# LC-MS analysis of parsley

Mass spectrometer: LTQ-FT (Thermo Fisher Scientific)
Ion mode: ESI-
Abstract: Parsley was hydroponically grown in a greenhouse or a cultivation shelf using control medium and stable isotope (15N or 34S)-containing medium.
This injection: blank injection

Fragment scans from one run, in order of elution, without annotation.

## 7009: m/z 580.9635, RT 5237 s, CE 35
281.215 : 1.00
319.050 : 0.46
331.150 : 0.69
381.058 : 0.58
411.198 : 0.30
493.418 : 0.25
534.915 : 0.29
535.790 : 0.36
536.661 : 0.23
537.653 : 0.63
542.720 : 0.24
560.942 : 0.27
563.194 : 0.78
563.830 : 0.43

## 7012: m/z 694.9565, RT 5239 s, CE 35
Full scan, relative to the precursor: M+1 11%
279.322 : 0.02
415.672 : 0.02
416.813 : 0.02
485.467 : 0.01
493.351 : 0.02
538.498 : 0.02
614.453 : 0.03
631.046 : 1.00
635.843 : 0.02
651.270 : 0.03
674.791 : 0.01
676.622 : 0.03
677.683 : 0.02
678.419 : 0.02

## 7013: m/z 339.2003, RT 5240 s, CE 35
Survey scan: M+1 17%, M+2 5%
183.038 : 1.00
184.027 : 0.08
197.119 : 0.08
223.032 : 0.04
225.090 : 0.04
226.075 : 0.03
239.052 : 0.03
251.025 : 0.03
275.143 : 0.09
280.947 : 0.04
295.163 : 0.18
311.312 : 0.05
321.239 : 0.57
323.302 : 0.13

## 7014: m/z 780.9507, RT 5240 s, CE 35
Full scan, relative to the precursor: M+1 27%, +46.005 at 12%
281.121 : 0.94
384.290 : 0.27
431.142 : 0.68
509.766 : 0.56
538.391 : 0.38
559.342 : 0.27
684.468 : 0.29
719.246 : 0.70
720.630 : 0.39
721.498 : 1.00
748.832 : 0.57
762.056 : 0.31
762.769 : 0.86
763.522 : 0.42

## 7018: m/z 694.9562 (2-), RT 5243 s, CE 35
375.068 : 0.01
433.415 : 0.03
445.468 : 0.02
453.378 : 0.01
573.883 : 0.02
614.284 : 0.02
621.590 : 0.02
631.013 : 1.00
632.712 : 0.01
634.668 : 0.01
648.281 : 0.03
651.167 : 0.02
675.028 : 0.02
677.375 : 0.02

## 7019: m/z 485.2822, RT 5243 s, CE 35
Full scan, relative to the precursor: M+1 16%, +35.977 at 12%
186.999 : 0.07
280.237 : 0.49
281.273 : 0.08
372.140 : 0.08
413.296 : 0.11
421.385 : 0.50
422.509 : 0.14
428.336 : 0.29
429.299 : 0.61
430.400 : 0.10
455.280 : 0.06
467.344 : 0.42
469.284 : 1.00
470.400 : 0.87

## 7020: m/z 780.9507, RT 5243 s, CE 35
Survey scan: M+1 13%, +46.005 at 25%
280.860 : 0.18
330.890 : 0.12
381.252 : 0.10
545.073 : 0.11
589.225 : 0.15
636.310 : 0.11
657.038 : 0.12
707.586 : 0.11
709.052 : 0.10
736.482 : 0.30
737.553 : 0.14
753.169 : 0.18
762.531 : 1.00
763.380 : 0.12

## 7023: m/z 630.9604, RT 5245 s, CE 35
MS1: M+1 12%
269.044 : 0.13
280.938 : 0.77
331.160 : 1.00
368.863 : 0.24
381.041 : 0.82
431.173 : 0.54
567.248 : 0.18
574.326 : 0.10
584.339 : 0.15
585.127 : 0.10
587.046 : 0.18
612.337 : 0.32
613.458 : 0.38
616.651 : 0.10

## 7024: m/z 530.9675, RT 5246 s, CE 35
281.105 : 0.27
304.360 : 0.15
331.170 : 0.46
381.129 : 0.19
463.387 : 0.33
473.176 : 0.16
484.248 : 0.26
486.291 : 0.18
492.346 : 0.14
495.259 : 0.16
511.148 : 0.46
512.446 : 1.00
513.203 : 0.41
519.420 : 0.15

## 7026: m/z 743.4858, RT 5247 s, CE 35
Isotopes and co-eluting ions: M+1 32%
279.256 : 0.03
280.225 : 0.04
413.246 : 0.02
414.193 : 0.03
415.274 : 0.02
485.382 : 0.03
507.471 : 0.19
508.320 : 0.28
509.268 : 0.31
652.784 : 0.02
681.001 : 1.00
698.901 : 0.02
725.072 : 0.02
727.352 : 0.04

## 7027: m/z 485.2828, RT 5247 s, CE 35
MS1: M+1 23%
280.193 : 0.37
385.975 : 0.11
421.391 : 0.38
422.377 : 0.18
425.240 : 0.16
427.249 : 0.13
428.323 : 0.32
429.303 : 0.30
455.510 : 0.15
466.298 : 0.13
467.359 : 0.31
469.368 : 1.00
470.336 : 0.68
471.451 : 0.19

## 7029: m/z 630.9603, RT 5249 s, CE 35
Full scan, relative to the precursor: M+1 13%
269.154 : 0.13
281.159 : 1.00
319.107 : 0.33
325.354 : 0.15
331.153 : 0.66
369.039 : 0.29
381.098 : 0.45
401.680 : 0.12
431.010 : 0.36
478.182 : 0.15
585.373 : 0.14
588.268 : 0.14
612.091 : 0.21
613.121 : 0.27

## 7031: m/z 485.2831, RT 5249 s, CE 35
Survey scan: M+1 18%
280.212 : 0.46
281.046 : 0.10
421.438 : 0.34
422.466 : 0.13
425.477 : 0.12
427.310 : 0.15
428.303 : 0.24
429.245 : 0.35
430.366 : 0.12
455.162 : 0.14
465.099 : 0.12
467.388 : 0.14
469.269 : 1.00
470.380 : 0.58

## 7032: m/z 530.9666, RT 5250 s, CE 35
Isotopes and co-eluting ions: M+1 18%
219.033 : 0.22
280.942 : 0.56
331.069 : 1.00
413.006 : 0.20
433.266 : 0.27
455.142 : 0.25
462.974 : 0.36
471.147 : 0.28
486.086 : 0.19
487.431 : 0.54
493.967 : 0.21
500.767 : 0.21
512.383 : 0.87
513.070 : 0.42

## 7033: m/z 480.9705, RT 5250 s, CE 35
168.949 : 0.27
219.250 : 0.32
281.096 : 0.51
331.109 : 0.30
393.017 : 0.38
419.120 : 0.24
419.911 : 0.25
421.161 : 0.48
422.498 : 0.26
423.334 : 0.27
436.696 : 0.87
462.403 : 0.50
463.446 : 1.00
464.457 : 0.17

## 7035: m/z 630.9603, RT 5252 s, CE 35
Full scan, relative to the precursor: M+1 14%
281.072 : 1.00
331.064 : 0.71
368.948 : 0.13
381.048 : 0.28
431.027 : 0.15
481.040 : 0.13
515.782 : 0.09
558.064 : 0.09
572.458 : 0.10
583.606 : 0.08
584.944 : 0.51
586.619 : 0.10
612.377 : 0.16
613.407 : 0.10

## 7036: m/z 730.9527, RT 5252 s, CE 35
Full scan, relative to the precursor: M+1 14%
279.331 : 0.21
281.093 : 0.31
331.158 : 0.28
381.013 : 0.46
469.130 : 0.22
641.198 : 0.56
667.141 : 0.28
672.217 : 0.26
683.357 : 0.27
684.339 : 1.00
687.554 : 0.22
711.043 : 0.29
712.705 : 0.30
713.607 : 0.47

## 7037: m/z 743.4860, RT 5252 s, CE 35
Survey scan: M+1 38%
255.316 : 0.10
279.157 : 0.05
280.199 : 0.04
487.971 : 0.05
505.332 : 0.03
507.721 : 0.19
508.369 : 0.45
509.385 : 0.28
571.512 : 0.04
681.002 : 1.00
701.038 : 0.04
725.092 : 0.04
725.970 : 0.04
727.086 : 0.08

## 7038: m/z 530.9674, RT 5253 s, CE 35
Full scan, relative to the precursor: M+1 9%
268.965 : 0.41
281.071 : 0.63
282.319 : 0.26
330.984 : 0.33
381.131 : 0.22
434.345 : 0.20
484.406 : 0.25
485.292 : 0.47
486.398 : 0.42
487.507 : 0.22
489.172 : 0.19
494.483 : 0.53
512.214 : 0.64
513.356 : 1.00

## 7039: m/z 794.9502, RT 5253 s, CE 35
363.449 : 0.01
538.521 : 0.03
539.467 : 0.04
590.631 : 0.01
668.855 : 0.01
682.949 : 0.01
730.967 : 1.00
741.412 : 0.01
748.459 : 0.39
758.567 : 0.02
774.476 : 0.02
775.084 : 0.05
776.268 : 0.05

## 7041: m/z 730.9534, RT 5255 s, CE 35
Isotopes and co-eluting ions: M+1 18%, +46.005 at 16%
281.095 : 1.00
321.242 : 0.62
355.256 : 0.35
398.067 : 0.43
434.360 : 0.34
463.225 : 0.33
531.000 : 0.40
645.107 : 0.68
684.021 : 0.41
684.920 : 0.70
694.840 : 0.84
711.061 : 0.48
712.882 : 0.77
713.717 : 0.51

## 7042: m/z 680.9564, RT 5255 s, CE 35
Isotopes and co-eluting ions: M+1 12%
331.004 : 0.47
380.981 : 0.75
401.038 : 0.31
431.064 : 0.52
435.427 : 0.36
437.434 : 0.28
453.482 : 0.51
481.139 : 0.68
535.532 : 0.44
592.987 : 0.38
612.331 : 0.55
634.345 : 1.00
636.528 : 0.35
662.730 : 0.75

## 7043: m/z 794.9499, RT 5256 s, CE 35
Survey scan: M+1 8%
538.211 : 0.03
539.266 : 0.02
541.291 : 0.01
709.755 : 0.03
711.193 : 0.01
730.939 : 1.00
748.474 : 0.19
750.568 : 0.02
775.079 : 0.08
776.600 : 0.02
777.870 : 0.02
786.046 : 0.01

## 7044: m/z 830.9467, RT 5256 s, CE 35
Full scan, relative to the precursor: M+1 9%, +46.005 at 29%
381.102 : 0.47
391.232 : 0.57
413.505 : 0.24
433.715 : 0.56
553.367 : 1.00
571.454 : 0.27
576.065 : 0.32
770.352 : 0.80
779.340 : 0.24
784.245 : 0.94
810.775 : 0.50
812.446 : 0.62
813.788 : 0.31
829.334 : 0.30

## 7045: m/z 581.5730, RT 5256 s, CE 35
269.065 : 0.29
281.035 : 0.37
331.089 : 0.28
381.080 : 0.32
479.074 : 0.10
493.310 : 0.15
501.823 : 0.11
514.061 : 0.10
523.401 : 0.16
537.367 : 0.29
543.093 : 0.12
545.360 : 0.33
561.162 : 0.36
563.466 : 1.00

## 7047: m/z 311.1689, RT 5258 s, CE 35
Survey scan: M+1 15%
170.038 : 0.04
182.954 : 0.92
184.051 : 1.00
185.111 : 0.05
198.133 : 0.05
211.131 : 0.04
221.080 : 0.03
225.225 : 0.03
239.088 : 0.05
243.008 : 0.03
249.246 : 0.23
253.091 : 0.07
267.225 : 0.25
293.202 : 0.49

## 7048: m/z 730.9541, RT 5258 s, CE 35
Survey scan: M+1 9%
255.138 : 0.34
265.182 : 1.00
269.078 : 0.37
280.981 : 0.47
460.670 : 0.30
507.501 : 0.34
530.795 : 0.37
593.365 : 0.27
667.125 : 0.64
685.051 : 0.32
687.244 : 0.37
710.999 : 0.48
712.095 : 0.26
712.748 : 0.79

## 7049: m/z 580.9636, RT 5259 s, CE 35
268.961 : 0.15
331.094 : 0.65
365.444 : 0.27
381.048 : 0.77
507.485 : 0.17
518.633 : 0.23
519.602 : 0.15
534.027 : 0.16
536.409 : 0.51
544.845 : 0.20
561.032 : 0.20
562.559 : 0.33
563.516 : 1.00
578.374 : 0.20

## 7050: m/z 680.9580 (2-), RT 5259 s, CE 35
203.205 : 0.58
258.202 : 0.26
279.319 : 0.32
331.225 : 0.53
369.009 : 0.53
431.162 : 0.66
471.395 : 0.55
481.299 : 0.43
589.353 : 0.26
606.561 : 0.68
626.371 : 0.32
636.659 : 0.59
651.440 : 0.26
662.324 : 1.00

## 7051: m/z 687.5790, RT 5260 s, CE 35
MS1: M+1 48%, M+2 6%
254.156 : 0.03
385.456 : 0.02
413.394 : 0.03
511.496 : 0.03
623.369 : 0.03
625.576 : 0.03
626.449 : 0.07
641.759 : 1.00
646.623 : 0.02
651.322 : 0.02
653.020 : 0.02
669.375 : 0.05
670.360 : 0.03
678.168 : 0.02
